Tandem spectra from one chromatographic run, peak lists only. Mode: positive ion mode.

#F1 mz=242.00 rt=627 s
strong (>30%): 204.160
medium (5-30%): 98.984 105.070 128.063 201.137 201.143 202.141 202.144 203.149 203.154 204.153 205.164
weak (<5%): 91.054 93.070 105.068 142.077 145.099 203.159

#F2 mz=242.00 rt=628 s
strong (>30%): 204.158
medium (5-30%): 98.983 98.985 201.137 202.144 203.151 205.163
weak (<5%): 91.054 98.987 105.068 143.084 145.102 187.122 187.125 201.146 202.151 203.146 203.155

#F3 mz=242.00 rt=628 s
strong (>30%): 204.158
medium (5-30%): 98.984 201.138 202.144 203.151 205.161
weak (<5%): 98.986 186.117 187.121 187.124 202.151 203.143 205.173

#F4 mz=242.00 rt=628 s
strong (>30%): 204.158
medium (5-30%): 98.985 201.137 202.144 203.151 205.161
weak (<5%): 173.120 176.141 176.142 186.118 187.122 187.125 200.130 200.132 201.131 202.153 205.173

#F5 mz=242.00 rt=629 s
strong (>30%): 204.158
medium (5-30%): 201.137 202.144 203.152 205.162
weak (<5%): 98.984 186.115 187.122 187.125 200.132 201.145

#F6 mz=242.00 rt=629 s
strong (>30%): 204.158
medium (5-30%): 201.137 202.142 203.151 205.161
weak (<5%): 98.985 186.116 187.123 201.145

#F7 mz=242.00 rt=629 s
strong (>30%): 204.158
medium (5-30%): 201.137 202.142 203.151 205.163
weak (<5%): 98.984 98.986 173.119 174.127 176.141 186.117 187.122 200.129 205.170

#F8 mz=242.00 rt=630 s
strong (>30%): 204.158
medium (5-30%): 201.137 202.144 203.152 205.161
weak (<5%): 98.984 176.141 186.117 187.122 187.126 200.129 200.132

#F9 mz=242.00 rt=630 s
strong (>30%): 204.158
medium (5-30%): 201.137 202.144 203.151 205.161
weak (<5%): 98.984 176.141 186.117 187.122 200.129

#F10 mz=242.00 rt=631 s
strong (>30%): 204.158
medium (5-30%): 187.122 201.136 202.143 203.151 205.163
weak (<5%): 173.120 174.126 176.142 186.116 186.119 187.128 200.128 205.170

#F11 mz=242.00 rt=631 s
strong (>30%): 204.158
medium (5-30%): 201.136 202.143 203.152 205.161
weak (<5%): 98.984 173.120 176.141 186.117 187.122 200.130

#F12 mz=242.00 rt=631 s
strong (>30%): 204.159
medium (5-30%): 201.137 202.143 203.151 205.161
weak (<5%): 98.984 176.142 186.117 187.124 200.131

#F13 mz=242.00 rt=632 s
strong (>30%): 204.159
medium (5-30%): 201.137 202.143 203.152 205.163
weak (<5%): 98.983 98.985 176.142 186.116 186.119 187.121 187.125 200.131 203.160

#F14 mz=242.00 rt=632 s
strong (>30%): 204.159
medium (5-30%): 201.137 202.144 203.151 205.163 205.166
weak (<5%): 98.984 186.117 187.124 200.130

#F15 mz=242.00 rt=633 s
strong (>30%): 204.158
medium (5-30%): 201.136 202.143 203.151 205.161
weak (<5%): 98.984 186.117 187.124 200.131 201.146

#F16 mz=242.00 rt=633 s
strong (>30%): 204.158
medium (5-30%): 98.984 201.138 202.142 203.151 205.163
weak (<5%): 174.126 186.116 186.117 187.123 187.126 199.122 200.131 205.171

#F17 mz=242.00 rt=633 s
strong (>30%): 204.158
medium (5-30%): 201.137 202.144 203.152 205.163 205.167
weak (<5%): 98.984 98.987 186.116 187.123 200.129 200.132 205.155 205.173

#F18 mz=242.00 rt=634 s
strong (>30%): 204.158
medium (5-30%): 98.985 201.137 201.142 202.141 202.144 203.152 205.162
weak (<5%): 91.054 129.069 143.085 176.141 187.125 200.131 202.152 203.158

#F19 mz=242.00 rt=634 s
strong (>30%): 204.158
medium (5-30%): 98.985 201.137 202.144 203.146 203.151 205.163
weak (<5%): 67.054 91.054 105.070 128.061 129.069 131.085 131.087 186.117 187.124 194.095 200.130

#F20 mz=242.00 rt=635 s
strong (>30%): 204.158
medium (5-30%): 81.069 98.985 98.988 145.102 201.137 202.139 202.144 202.147 203.149 203.152 205.163 205.167
weak (<5%): 105.071 131.085 187.123 202.135 203.143

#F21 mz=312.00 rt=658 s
strong (>30%): 98.983 98.985
medium (5-30%): 119.085 149.094 152.062 153.070 171.115 215.023 215.026 251.048
weak (<5%): 77.038 95.085 107.085 133.102 145.100 145.103 153.068 161.097

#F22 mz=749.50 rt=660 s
strong (>30%): 281.052 355.070 355.074 606.375 606.386
medium (5-30%): 112.895 212.853 221.083 355.066 356.070 356.074 601.230 606.401 606.406 607.389 607.394 607.401 619.215

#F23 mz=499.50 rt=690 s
strong (>30%): 135.079 135.116 145.103 147.066 147.079 149.023 149.095 161.096 173.096 175.112 177.091 187.111 205.134 217.123 281.050 281.054 341.016 341.022

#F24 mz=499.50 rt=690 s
strong (>30%): 123.080 133.100 135.080 145.101 147.066 147.118 149.095 161.096 165.090 165.091 171.115 173.131 191.109 219.136 281.052 341.016 341.020 383.183

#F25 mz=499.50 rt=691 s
strong (>30%): 133.100 145.102 147.065 147.117 149.022 149.025 159.116 171.118 173.096 173.133 205.122 205.125 215.141 229.124 231.136 281.052 341.015 497.233

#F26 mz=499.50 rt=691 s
strong (>30%): 73.049 133.101 137.097 147.066 149.021 149.023 149.095 163.075 165.090 173.099 191.107 199.113 201.127 281.050 281.054 341.016 497.230 497.237

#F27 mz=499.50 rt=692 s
strong (>30%): 135.081 145.102 147.065 147.080 149.023 149.095 159.080 161.096 165.090 165.093 193.121 203.105 203.107 281.054 305.177 341.020 497.228 497.237

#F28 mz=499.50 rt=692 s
strong (>30%): 73.047 133.101 135.080 147.064 147.116 149.023 149.094 149.097 161.096 189.090 189.126 215.143 219.100 243.101 281.050 281.056 282.050 341.020

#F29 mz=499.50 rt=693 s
strong (>30%): 73.046 133.100 135.080 145.100 149.022 149.024 149.095 161.097 163.112 165.090 173.096 177.091 189.091 191.106 191.109 281.048 281.054 341.018

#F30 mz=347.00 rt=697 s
strong (>30%): 98.985 103.074
medium (5-30%): 87.046 103.076 103.080 131.086 137.097 145.099 157.100 157.102 159.118 161.095 165.071 173.095 187.113 209.131 341.090 341.095

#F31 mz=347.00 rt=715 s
strong (>30%): 98.984
medium (5-30%): 87.043 95.085 98.990 103.074 119.085 133.101 137.061 145.099 147.116 157.102 159.080 159.115 161.097 175.112 197.132 341.089 341.095

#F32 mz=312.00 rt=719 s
strong (>30%): 98.984
medium (5-30%): 98.990 131.085 152.062 153.070 157.102 161.096 161.097 171.080 171.115 215.026 215.029 233.032 233.035 251.048
weak (<5%): 77.037 109.063 145.102

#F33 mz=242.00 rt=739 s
strong (>30%): 78.082
medium (5-30%): 98.984 98.986 142.122 159.971
weak (<5%): 79.085 83.085 91.055 93.071 119.086 128.061 129.069 129.071 131.086 157.101 159.118 159.976 161.970

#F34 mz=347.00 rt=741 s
strong (>30%): 98.984
medium (5-30%): 87.042 95.085 103.075 123.079 133.100 133.104 145.100 147.116 157.101 159.116 161.094 161.098 173.093 175.111 185.094 341.093 341.096

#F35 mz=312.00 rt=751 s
strong (>30%): 98.984
medium (5-30%): 98.989 153.067 153.070 159.118 215.024 251.046
weak (<5%): 133.100 135.081 145.100 147.116 151.076 152.062 159.115 171.117 173.131 183.117 251.043

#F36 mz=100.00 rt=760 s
strong (>30%): 62.929 62.963 62.964 80.975
medium (5-30%): 62.925 64.927 65.038 65.040 67.054 69.043 69.046 77.037 77.039 80.978 91.053 91.056

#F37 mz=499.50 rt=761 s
strong (>30%): 121.101 133.083 133.102 135.079 145.103 147.116 149.023 149.095 161.096 161.132 173.095 173.132 201.125 286.023 286.028 288.023 297.148 341.016

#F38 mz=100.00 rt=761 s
strong (>30%): 62.929 62.963 80.973 80.976
medium (5-30%): 62.941 62.969 64.926 64.932 65.038 65.041 69.045 77.037 77.039 79.055 80.970 91.052 91.054
weak (<5%): 61.011

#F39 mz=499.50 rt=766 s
strong (>30%): 71.085 133.084 133.087 135.080 137.095 149.023 161.095 161.097 163.076 163.111 175.074 187.114 189.093 191.107 215.107 241.181 245.116 281.050

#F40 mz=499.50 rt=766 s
strong (>30%): 71.085 89.060 133.084 133.100 135.080 145.102 149.021 149.023 151.077 161.096 173.096 175.112 187.114 191.107 203.107 215.108 217.121 223.112

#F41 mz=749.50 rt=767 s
strong (>30%): 184.069 184.072 221.082 221.085 281.050 355.066 355.070 425.269 429.085 616.401 616.408 616.418 617.409 625.295 629.266 647.281 653.247 724.307

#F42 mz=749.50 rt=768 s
strong (>30%): 184.072 184.075 184.078 221.085 355.066 355.070 355.074 603.242 605.253 611.225 616.395 616.400 616.408 617.229 629.230 629.279 659.228 659.236

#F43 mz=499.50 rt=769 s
strong (>30%): 71.085 85.101 121.102 135.080 145.100 147.117 149.021 149.023 149.097 149.099 157.101 159.116 161.096 163.074 163.112 173.097 175.112 203.108

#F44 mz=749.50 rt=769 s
strong (>30%): 155.070 184.073 221.085 355.066 355.070 429.084 601.238 616.405 641.253 643.249 643.254 643.259 643.267 659.222 659.227 659.235 659.243 701.275

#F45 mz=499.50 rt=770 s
strong (>30%): 71.086 107.086 123.081 133.086 133.102 135.080 145.101 147.116 149.023 149.026 149.096 151.076 159.118 161.096 165.091 175.112 201.127 203.107

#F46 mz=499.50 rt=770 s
strong (>30%): 71.086 89.060 123.080 133.100 133.103 135.080 145.100 149.023 149.097 159.081 159.118 161.096 163.076 163.111 173.095 175.112 191.106 215.108

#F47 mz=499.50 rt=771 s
strong (>30%): 71.085 89.059 95.085 133.087 133.101 135.080 147.080 149.022 149.094 151.076 151.111 157.101 161.095 165.091 187.111 189.090 201.125 203.106

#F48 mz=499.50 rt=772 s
strong (>30%): 71.084 71.086 89.060 107.086 121.100 135.080 137.097 149.023 149.026 159.079 159.117 163.076 165.089 189.089 189.091 191.108 201.127 215.107

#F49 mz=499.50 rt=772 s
strong (>30%): 71.085 89.059 95.085 121.101 133.101 135.080 135.083 147.116 149.022 149.023 161.096 173.095 175.113 179.107 187.111 189.090 205.120 225.127

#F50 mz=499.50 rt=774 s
strong (>30%): 71.086 107.085 133.101 135.080 147.080 149.022 149.097 151.074 159.115 161.096 163.111 165.091 171.115 173.098 175.113 187.111 189.090 189.128

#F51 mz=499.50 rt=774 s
strong (>30%): 71.086 85.102 89.059 121.103 123.080 133.100 133.102 135.079 135.081 137.060 145.101 149.022 149.024 157.102 161.096 165.090 175.112 205.122

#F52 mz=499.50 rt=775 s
strong (>30%): 121.101 133.102 135.080 139.075 147.081 147.117 149.023 149.095 149.099 161.095 173.096 175.074 175.110 185.097 199.112 203.107 213.128 295.171

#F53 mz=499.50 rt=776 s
strong (>30%): 71.087 95.085 101.060 121.101 133.100 135.079 137.058 137.096 147.116 149.023 149.027 149.096 151.074 161.096 165.092 173.098 173.132 175.075

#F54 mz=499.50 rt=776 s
strong (>30%): 71.085 71.087 101.061 119.085 135.080 147.116 149.023 159.117 161.095 165.091 171.116 175.073 175.110 175.113 187.111 189.126 203.106 205.120

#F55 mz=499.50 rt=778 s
strong (>30%): 71.085 71.087 85.100 95.085 123.081 135.081 145.101 149.023 149.026 149.095 149.098 159.079 159.118 163.076 173.097 175.112 177.090 187.110

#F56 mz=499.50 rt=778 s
strong (>30%): 71.085 95.086 121.101 133.084 133.102 135.079 135.081 145.100 147.117 149.023 149.028 161.095 163.112 165.090 173.096 175.110 189.091 227.106

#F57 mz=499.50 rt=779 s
strong (>30%): 71.085 101.059 133.101 135.079 135.081 137.095 145.102 149.022 159.081 159.117 161.095 165.090 173.096 173.131 187.111 189.090 191.107 203.107

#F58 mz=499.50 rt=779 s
strong (>30%): 69.033 71.085 85.101 135.080 145.101 147.079 149.023 149.095 161.096 171.116 173.096 173.132 177.091 185.095 187.112 189.090 191.106 217.121

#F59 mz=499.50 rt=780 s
strong (>30%): 71.085 95.085 121.101 133.100 135.079 135.081 137.095 149.023 149.027 149.095 159.117 161.095 165.090 173.096 187.111 189.090 191.107 205.122

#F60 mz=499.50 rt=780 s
strong (>30%): 71.085 109.065 123.080 133.101 135.080 135.116 137.096 147.116 149.023 149.097 157.100 161.097 163.112 165.089 171.115 173.096 173.099 177.092

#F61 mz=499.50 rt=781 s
strong (>30%): 123.078 123.081 133.100 147.079 149.022 149.096 151.076 159.118 163.076 173.098 173.131 177.090 189.090 191.106 203.104 205.120 217.121 233.118

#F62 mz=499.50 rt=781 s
strong (>30%): 71.086 133.100 133.102 137.095 149.022 149.024 157.101 159.079 159.117 161.095 161.097 165.091 173.093 173.096 177.092 187.111 191.106 215.105

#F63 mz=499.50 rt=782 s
strong (>30%): 71.086 85.101 123.080 133.100 135.080 135.117 149.023 149.095 151.074 159.117 163.112 165.090 173.096 189.126 201.127 215.105 237.127 297.146

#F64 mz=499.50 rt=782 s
strong (>30%): 71.085 81.069 85.101 95.085 109.064 121.102 123.081 133.100 135.080 135.116 147.079 147.117 149.023 149.096 161.095 173.096 175.074 177.090

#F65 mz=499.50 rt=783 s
strong (>30%): 71.086 95.086 107.085 133.100 135.080 149.023 149.095 159.115 159.118 173.095 189.128 191.106 203.107 205.084 217.123 282.282 283.261 283.267

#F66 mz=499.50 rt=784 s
strong (>30%): 71.086 95.085 123.078 123.081 135.080 139.914 139.916 147.117 149.024 149.097 151.076 165.090 165.093 173.096 175.112 191.107 282.278 283.263

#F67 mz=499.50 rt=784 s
strong (>30%): 71.085 71.087 85.100 95.086 101.059 133.101 145.100 149.023 149.097 159.117 161.095 161.097 163.112 165.091 175.110 177.091 187.111 283.261

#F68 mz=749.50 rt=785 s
strong (>30%): 133.084 178.999 179.002 184.073 601.476 601.483 601.496
medium (5-30%): 89.060 155.071 177.112 177.113 249.079 263.093 355.074 602.490 629.260 639.280 729.289

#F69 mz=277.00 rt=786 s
strong (>30%): 81.069 93.070 95.085 105.070 107.085 119.085 131.084 131.086 133.101 135.080 143.086 145.099 149.023 157.100 157.102 159.117 201.045 201.047

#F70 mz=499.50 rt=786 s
strong (>30%): 71.086 85.101 95.085 121.101 133.101 135.081 135.117 145.101 149.023 149.094 159.115 159.118 161.094 161.096 163.111 177.090 282.278 310.311

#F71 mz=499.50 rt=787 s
strong (>30%): 71.085 107.086 133.101 135.079 135.081 149.023 149.097 159.079 159.117 161.096 163.111 173.098 175.113 205.085 282.277 282.282 310.311 310.314

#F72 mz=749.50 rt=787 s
strong (>30%): 179.000 184.069 184.072 601.486 601.491 601.498 602.482 602.487
medium (5-30%): 133.084 133.087 164.985 177.112 177.113 263.092 263.095 355.070 601.476 603.477

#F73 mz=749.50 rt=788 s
strong (>30%): 133.086 178.998 179.000 184.072 601.479 601.486 602.488 602.495
medium (5-30%): 165.090 177.115 179.007 249.081 263.099 355.072 601.501 602.500 603.488 633.307

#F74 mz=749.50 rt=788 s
strong (>30%): 133.084 178.998 179.000 184.074 249.078 601.481 601.489 601.494 602.485 602.493
medium (5-30%): 177.112 249.081 355.064 355.070 601.501 602.472 603.480 603.502

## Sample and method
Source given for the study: Water
Preparation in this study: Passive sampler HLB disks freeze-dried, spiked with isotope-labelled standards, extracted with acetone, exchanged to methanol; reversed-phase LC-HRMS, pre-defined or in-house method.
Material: drinking water passive sampler extract
Method: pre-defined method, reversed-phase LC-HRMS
